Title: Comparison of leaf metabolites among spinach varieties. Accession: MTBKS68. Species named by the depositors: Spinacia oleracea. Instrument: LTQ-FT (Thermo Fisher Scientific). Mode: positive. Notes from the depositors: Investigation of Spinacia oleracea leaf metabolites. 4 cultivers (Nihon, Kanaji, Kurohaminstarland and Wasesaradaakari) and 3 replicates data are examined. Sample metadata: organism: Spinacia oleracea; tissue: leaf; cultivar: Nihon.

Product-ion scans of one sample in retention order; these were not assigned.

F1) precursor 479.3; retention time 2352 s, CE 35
337.5	214
338.3	999
461.1	45

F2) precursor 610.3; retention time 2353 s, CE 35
195.1	166
236.2	93
237.3	45
365.2	54
366.3	90
368.4	62
369.2	100
397.2	531
398.3	979
436.2	49
437.2	128
448.3	521
449.3	999
578.3	362

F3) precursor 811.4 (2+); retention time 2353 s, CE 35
666.2	111
679.9	166
680.6	508
722.8	128
723.4	64
728.1	65
736.7	999
737.5	233
788.5	209
794.3	67
1066.5	59
1164.5	63
1165.5	195
1222.5	64

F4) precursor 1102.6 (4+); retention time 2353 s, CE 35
485.1	249
486.3	294
598.6	144
607.1	138
608.2	100
647.3	223
648.2	309
665.2	760
666.2	999
892.2	180
893.4	134
1044.4	190
1074.4	149
1084.6	796

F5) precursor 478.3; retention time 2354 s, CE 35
337.3	999
460.3	29

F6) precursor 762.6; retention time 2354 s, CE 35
478.4	342
495.9	480
497.3	537
505.1	545
505.7	593
513.6	999
579.3	421
606.1	785
621.3	821
713.6	585
719.4	462
728.7	880
742.3	523
744.4	483

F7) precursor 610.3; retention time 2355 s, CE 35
195.1	134
196.2	50
236.2	71
365.3	88
366.3	108
369.3	104
397.2	480
398.2	999
436.2	81
437.1	141
448.2	457
449.2	949
577.5	56
578.4	358

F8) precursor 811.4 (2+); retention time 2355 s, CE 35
666.2	180
680.2	583
680.9	184
723.1	226
728.2	92
736.7	999
737.4	338
788.5	271
793.6	103
995.5	52
1066.5	91
1164.7	122
1165.6	163
1222.5	98

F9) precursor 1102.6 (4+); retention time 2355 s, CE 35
339.1	78
485.3	139
486.2	212
487.4	56
607.3	80
608.3	56
647.2	70
648.2	308
665.3	698
666.2	999
892.4	92
893.3	60
1044.4	272
1084.5	302

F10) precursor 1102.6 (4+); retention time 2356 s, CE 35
485.3	797
486.3	309
647.3	779
648.3	356
665.2	978
666.1	999
858.3	209
874.6	270
892.4	486
971.4	354
989.3	264
1019.9	403
1083.8	253
1084.7	751

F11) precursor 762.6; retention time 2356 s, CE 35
315.4	231
407.4	364
480.4	600
497.6	308
501.1	300
504.1	235
506.4	303
522.3	218
681.8	379
712.8	276
719.5	580
729.9	264
744.5	999
746.0	639

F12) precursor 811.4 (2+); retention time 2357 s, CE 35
666.5	140
680.2	494
681.0	152
722.8	150
723.7	56
727.7	59
736.8	999
737.5	317
788.5	228
793.8	109
1066.6	77
1164.5	87
1165.5	195
1222.5	130

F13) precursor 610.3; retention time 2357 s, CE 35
195.1	163
236.2	69
365.2	81
366.3	136
368.2	99
369.2	117
397.2	644
398.2	999
436.1	111
437.1	110
448.3	816
449.2	990
577.4	87
578.4	377

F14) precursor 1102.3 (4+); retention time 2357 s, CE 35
372.1	89
485.2	213
486.3	192
487.3	107
608.4	79
647.2	283
648.3	285
665.2	641
666.4	999
746.4	116
892.3	80
1044.5	252
1074.5	112
1084.4	632

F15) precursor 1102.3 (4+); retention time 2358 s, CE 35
339.2	86
485.3	224
486.4	130
607.3	73
647.2	281
665.2	999
666.1	60
891.3	58
892.3	69
970.5	53
988.5	58
1043.4	175
1083.5	273
1084.5	81

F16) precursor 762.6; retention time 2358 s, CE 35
346.9	387
464.0	200
465.4	244
479.3	282
480.4	470
497.4	531
504.5	494
505.4	433
522.1	211
529.2	410
600.0	242
633.3	203
730.6	391
744.5	999

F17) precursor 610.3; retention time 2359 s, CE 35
195.1	161
196.1	53
236.2	71
365.2	69
366.3	148
368.2	78
369.2	67
397.2	538
398.2	999
436.3	95
437.3	110
448.2	516
449.2	948
578.3	341

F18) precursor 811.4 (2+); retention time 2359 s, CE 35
666.3	150
680.2	489
680.9	165
722.9	192
736.7	999
737.4	343
788.3	172
789.0	92
793.7	111
1065.4	58
1066.4	70
1164.6	90
1165.6	206
1222.5	89

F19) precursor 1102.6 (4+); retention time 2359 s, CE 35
339.2	70
485.3	142
486.4	194
487.4	86
607.3	80
647.3	109
648.2	249
665.3	865
666.3	999
892.3	105
893.5	71
989.6	72
1044.3	264
1084.5	416

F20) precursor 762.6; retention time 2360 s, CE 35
425.4	236
473.9	190
478.3	250
479.4	999
496.5	769
505.5	602
600.8	213
609.9	420
621.4	295
673.2	448
676.7	212
719.8	270
726.2	160
744.3	478

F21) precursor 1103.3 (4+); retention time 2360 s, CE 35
485.3	227
486.4	221
608.2	163
647.3	173
648.4	159
665.3	576
666.3	999
746.3	120
892.1	98
893.2	91
1044.4	240
1069.7	182
1084.6	403
1376.9	91

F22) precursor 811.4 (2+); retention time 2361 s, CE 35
666.3	138
680.3	570
722.7	120
728.1	65
736.9	999
737.9	39
788.5	166
793.6	92
995.5	38
1065.4	41
1066.5	53
1164.5	57
1165.6	168
1222.7	60

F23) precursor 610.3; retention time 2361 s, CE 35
195.1	203
236.3	56
237.3	50
365.3	97
366.2	194
369.2	102
397.4	595
398.3	915
436.4	95
437.2	150
448.2	480
449.2	999
578.2	473
592.3	57

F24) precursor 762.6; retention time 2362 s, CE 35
419.4	452
479.0	321
496.3	513
505.4	530
506.3	325
582.9	277
621.5	628
625.6	518
661.3	458
679.0	379
715.3	631
719.2	999
742.4	286
743.8	425

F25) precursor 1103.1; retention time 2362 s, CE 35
485.2	178
486.3	232
505.3	62
607.4	88
647.2	148
648.3	260
665.2	628
666.3	999
834.6	53
892.5	121
893.3	134
989.4	113
1044.4	334
1084.5	420

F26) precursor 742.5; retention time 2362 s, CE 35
599.4	24
601.4	999

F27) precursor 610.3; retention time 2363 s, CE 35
195.1	163
196.1	75
365.2	84
366.2	170
368.1	78
369.2	105
397.2	639
398.3	938
436.2	99
437.1	143
448.2	634
449.2	999
577.4	85
578.2	362

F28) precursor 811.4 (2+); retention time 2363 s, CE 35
666.2	166
680.3	632
681.0	115
722.8	198
728.4	66
736.7	999
737.5	384
788.5	235
793.9	85
1065.4	65
1066.5	103
1164.5	102
1165.5	183
1222.6	98

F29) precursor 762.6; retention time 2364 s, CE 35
448.4	669
478.2	649
479.4	918
480.4	556
496.4	913
497.3	380
504.4	710
505.4	916
506.4	539
591.1	370
599.2	700
623.4	629
716.4	434
719.5	999

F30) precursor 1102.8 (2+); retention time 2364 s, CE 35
339.2	85
485.3	180
486.2	106
487.1	75
504.1	60
608.2	70
647.3	224
648.3	403
665.3	699
666.2	999
892.3	172
893.3	80
1044.4	296
1084.6	512
